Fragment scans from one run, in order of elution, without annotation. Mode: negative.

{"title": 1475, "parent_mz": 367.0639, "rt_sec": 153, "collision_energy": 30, "mz": [137.0251], "intensity": [100]}

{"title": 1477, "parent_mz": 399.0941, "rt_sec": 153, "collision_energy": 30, "mz": [135.0448], "intensity": [100]}

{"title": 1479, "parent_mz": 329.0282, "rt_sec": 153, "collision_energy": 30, "mz": [109.0288, 135.0088, 153.0198, 291.0951], "intensity": [36, 51, 100, 5]}

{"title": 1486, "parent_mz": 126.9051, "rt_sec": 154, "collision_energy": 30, "mz": [126.9039], "intensity": [100]}

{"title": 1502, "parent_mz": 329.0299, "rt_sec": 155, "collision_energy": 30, "mz": [109.0290, 135.0090, 153.0186], "intensity": [57, 32, 100]}

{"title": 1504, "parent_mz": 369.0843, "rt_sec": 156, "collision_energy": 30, "mz": [207.0514], "intensity": [100]}

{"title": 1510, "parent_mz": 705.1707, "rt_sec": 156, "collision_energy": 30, "mz": [513.1019], "intensity": [100]}

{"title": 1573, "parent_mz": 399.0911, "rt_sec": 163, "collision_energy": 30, "mz": [179.0340], "intensity": [100]}

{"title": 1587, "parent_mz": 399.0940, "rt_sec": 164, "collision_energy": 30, "mz": [179.0343], "intensity": [100]}

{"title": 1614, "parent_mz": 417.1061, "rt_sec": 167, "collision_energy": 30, "mz": [108.0210, 152.0113, 417.1071], "intensity": [34, 100, 55]}

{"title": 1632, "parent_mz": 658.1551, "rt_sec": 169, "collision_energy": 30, "mz": [191.0550], "intensity": [100]}

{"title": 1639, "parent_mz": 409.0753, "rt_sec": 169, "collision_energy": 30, "mz": [135.0446, 201.0188], "intensity": [51, 100]}

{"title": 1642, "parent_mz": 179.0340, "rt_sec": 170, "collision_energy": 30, "mz": [135.0451, 151.4574], "intensity": [100, 23]}

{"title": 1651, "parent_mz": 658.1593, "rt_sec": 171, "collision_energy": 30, "mz": [191.0545, 385.0617], "intensity": [100, 69]}

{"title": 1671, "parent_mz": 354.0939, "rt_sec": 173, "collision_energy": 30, "mz": [191.0573, 192.0588], "intensity": [100, 94]}

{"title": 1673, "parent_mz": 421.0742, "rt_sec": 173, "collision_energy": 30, "mz": [179.0330, 191.0540, 375.0692], "intensity": [34, 34, 100]}

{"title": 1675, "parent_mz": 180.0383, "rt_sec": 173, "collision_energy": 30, "mz": [135.0418], "intensity": [100]}

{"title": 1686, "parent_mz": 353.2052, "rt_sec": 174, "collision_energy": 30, "mz": [127.0395, 135.0450, 173.0452, 191.0557], "intensity": [3, 5, 5, 100]}

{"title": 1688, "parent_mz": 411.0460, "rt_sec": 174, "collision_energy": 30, "mz": [179.0353, 201.0157, 212.6877, 375.0702], "intensity": [65, 100, 46, 89]}

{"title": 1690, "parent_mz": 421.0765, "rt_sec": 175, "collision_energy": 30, "mz": [135.0434, 161.0256, 179.0341, 191.0560, 201.0165, 375.0702], "intensity": [26, 17, 64, 19, 73, 100]}

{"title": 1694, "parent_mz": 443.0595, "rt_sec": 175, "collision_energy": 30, "mz": [375.0698], "intensity": [100]}

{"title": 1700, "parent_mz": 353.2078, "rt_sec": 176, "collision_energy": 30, "mz": [127.0397, 135.0448, 173.0450, 191.0559], "intensity": [4, 4, 4, 100]}

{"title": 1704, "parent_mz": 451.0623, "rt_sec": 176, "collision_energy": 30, "mz": [191.0563], "intensity": [100]}

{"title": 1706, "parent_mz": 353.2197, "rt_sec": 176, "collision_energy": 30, "mz": [127.0393, 135.0450, 173.0449, 191.0559], "intensity": [4, 7, 4, 100]}

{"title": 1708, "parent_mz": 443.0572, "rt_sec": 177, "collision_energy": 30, "mz": [179.0353, 191.0581, 201.0150, 375.0722], "intensity": [74, 100, 59, 85]}

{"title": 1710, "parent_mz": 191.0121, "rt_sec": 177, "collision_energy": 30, "mz": [127.0387], "intensity": [100]}

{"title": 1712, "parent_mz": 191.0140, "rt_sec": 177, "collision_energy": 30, "mz": [108.0220, 127.0392], "intensity": [100, 81]}

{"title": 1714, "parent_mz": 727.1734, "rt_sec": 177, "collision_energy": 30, "mz": [191.0561, 239.1261, 353.0869], "intensity": [100, 4, 44]}

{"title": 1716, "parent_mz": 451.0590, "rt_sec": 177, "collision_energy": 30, "mz": [191.0556], "intensity": [100]}

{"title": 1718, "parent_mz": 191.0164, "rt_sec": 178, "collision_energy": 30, "mz": [109.0291], "intensity": [100]}

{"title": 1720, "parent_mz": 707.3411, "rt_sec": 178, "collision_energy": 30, "mz": [173.0452, 179.0347, 191.0561, 353.0883], "intensity": [7, 5, 100, 31]}

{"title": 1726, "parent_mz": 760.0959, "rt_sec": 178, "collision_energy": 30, "mz": [406.0004, 407.0068, 424.0161, 553.0592, 598.0652, 760.0980], "intensity": [24, 100, 16, 30, 94, 58]}

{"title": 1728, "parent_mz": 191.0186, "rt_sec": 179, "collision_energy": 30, "mz": [109.0294, 111.0436], "intensity": [100, 100]}

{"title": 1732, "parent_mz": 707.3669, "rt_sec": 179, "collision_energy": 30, "mz": [173.0454, 179.0343, 191.0560, 353.0882], "intensity": [7, 6, 100, 28]}

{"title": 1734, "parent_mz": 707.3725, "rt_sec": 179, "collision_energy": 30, "mz": [173.0450, 179.0349, 191.0561, 353.0884], "intensity": [8, 5, 100, 32]}

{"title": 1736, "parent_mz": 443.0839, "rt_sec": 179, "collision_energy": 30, "mz": [179.0343, 191.0564], "intensity": [28, 100]}

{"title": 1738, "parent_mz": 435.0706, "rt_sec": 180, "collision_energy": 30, "mz": [173.0458, 191.0557], "intensity": [8, 100]}

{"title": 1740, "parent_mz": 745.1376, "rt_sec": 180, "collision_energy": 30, "mz": [191.0593, 247.5234, 391.0445], "intensity": [18, 7, 100]}

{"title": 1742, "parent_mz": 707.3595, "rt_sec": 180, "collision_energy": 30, "mz": [173.0452, 179.0346, 191.0560, 353.0881], "intensity": [9, 7, 100, 30]}

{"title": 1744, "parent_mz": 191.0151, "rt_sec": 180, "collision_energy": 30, "mz": [109.0287, 111.0454, 127.0390], "intensity": [100, 53, 69]}

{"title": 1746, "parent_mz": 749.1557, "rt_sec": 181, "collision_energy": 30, "mz": [375.0692], "intensity": [100]}

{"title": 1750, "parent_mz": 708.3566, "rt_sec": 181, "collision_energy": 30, "mz": [173.0448, 179.0347, 191.0558, 192.0592, 353.0884, 354.0923], "intensity": [11, 7, 100, 29, 22, 23]}

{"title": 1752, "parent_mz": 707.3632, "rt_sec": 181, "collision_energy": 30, "mz": [173.0452, 179.0347, 191.0560, 353.0885], "intensity": [9, 7, 100, 31]}

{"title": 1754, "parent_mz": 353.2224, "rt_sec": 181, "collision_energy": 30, "mz": [127.0394, 135.0448, 173.0452, 191.0559], "intensity": [3, 7, 6, 100]}

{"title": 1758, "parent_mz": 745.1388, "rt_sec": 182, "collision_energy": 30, "mz": [191.0566, 375.0716, 391.0437, 428.3491, 745.1361], "intensity": [14, 11, 100, 3, 6]}

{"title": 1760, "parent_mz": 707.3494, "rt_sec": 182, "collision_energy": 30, "mz": [173.0451, 179.0350, 191.0559, 353.0881], "intensity": [9, 7, 100, 34]}

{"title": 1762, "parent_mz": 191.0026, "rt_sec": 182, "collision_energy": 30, "mz": [108.0203, 109.0293, 111.0447, 127.0391], "intensity": [31, 100, 25, 65]}

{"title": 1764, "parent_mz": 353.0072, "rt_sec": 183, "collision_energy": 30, "mz": [127.0395, 135.0448, 173.0454, 191.0560], "intensity": [4, 8, 5, 100]}

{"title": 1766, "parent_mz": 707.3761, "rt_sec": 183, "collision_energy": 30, "mz": [173.0451, 179.0349, 191.0560, 353.0885], "intensity": [8, 7, 100, 34]}

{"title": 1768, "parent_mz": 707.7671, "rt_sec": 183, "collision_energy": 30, "mz": [173.0453, 179.0348, 191.0559, 192.0594, 353.0881, 354.0914], "intensity": [9, 5, 100, 27, 26, 25]}

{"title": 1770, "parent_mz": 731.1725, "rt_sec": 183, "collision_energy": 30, "mz": [375.0708, 376.0739, 377.0744], "intensity": [100, 83, 82]}

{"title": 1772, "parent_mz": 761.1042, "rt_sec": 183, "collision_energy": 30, "mz": [375.0698, 407.0079, 599.0669, 761.1014], "intensity": [9, 100, 19, 15]}

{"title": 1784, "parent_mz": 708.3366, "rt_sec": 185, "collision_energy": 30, "mz": [173.0452, 179.0346, 191.0559, 192.0595, 353.0880, 354.0912], "intensity": [10, 5, 100, 27, 20, 23]}

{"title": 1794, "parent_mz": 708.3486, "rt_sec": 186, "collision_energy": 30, "mz": [173.0455, 179.0350, 191.0560, 192.0592, 353.0880, 354.0912], "intensity": [9, 5, 100, 29, 23, 22]}

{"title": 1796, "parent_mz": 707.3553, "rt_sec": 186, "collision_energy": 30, "mz": [173.0452, 179.0345, 191.0560, 353.0884], "intensity": [8, 6, 100, 30]}

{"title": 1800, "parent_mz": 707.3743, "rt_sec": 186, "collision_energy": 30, "mz": [173.0452, 179.0348, 191.0559, 353.0883], "intensity": [8, 6, 100, 30]}

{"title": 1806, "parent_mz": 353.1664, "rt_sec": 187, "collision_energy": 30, "mz": [127.0396, 135.0448, 173.0452, 191.0560], "intensity": [4, 8, 5, 100]}

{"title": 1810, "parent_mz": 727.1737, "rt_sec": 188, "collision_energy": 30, "mz": [173.0438, 191.0561, 191.1472, 353.0879, 375.0723], "intensity": [6, 100, 4, 36, 4]}

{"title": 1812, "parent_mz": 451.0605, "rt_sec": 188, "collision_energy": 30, "mz": [173.0453, 191.0560, 353.0847], "intensity": [4, 100, 3]}

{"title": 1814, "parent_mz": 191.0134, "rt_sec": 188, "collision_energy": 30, "mz": [108.0216, 109.0295, 127.0390], "intensity": [87, 100, 78]}

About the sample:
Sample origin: Ipomoea batatas
Acquired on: Shimadzu LCMS-9030
Study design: Leaf metabolite profiles of four sweet potato cultivars grown in a randomized block trial in South Africa were compared by untargeted LC-MS. The aim was to find biochemical differences between cultivars.
Preparation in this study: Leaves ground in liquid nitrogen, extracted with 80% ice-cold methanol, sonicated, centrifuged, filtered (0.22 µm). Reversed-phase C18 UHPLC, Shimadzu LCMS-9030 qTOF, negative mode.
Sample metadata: extract: 80% methanol; strain: Blesbok; method: reversed-phase C18, negative mode, Shimadzu LCMS-9030 qTOF; material: leaves
Data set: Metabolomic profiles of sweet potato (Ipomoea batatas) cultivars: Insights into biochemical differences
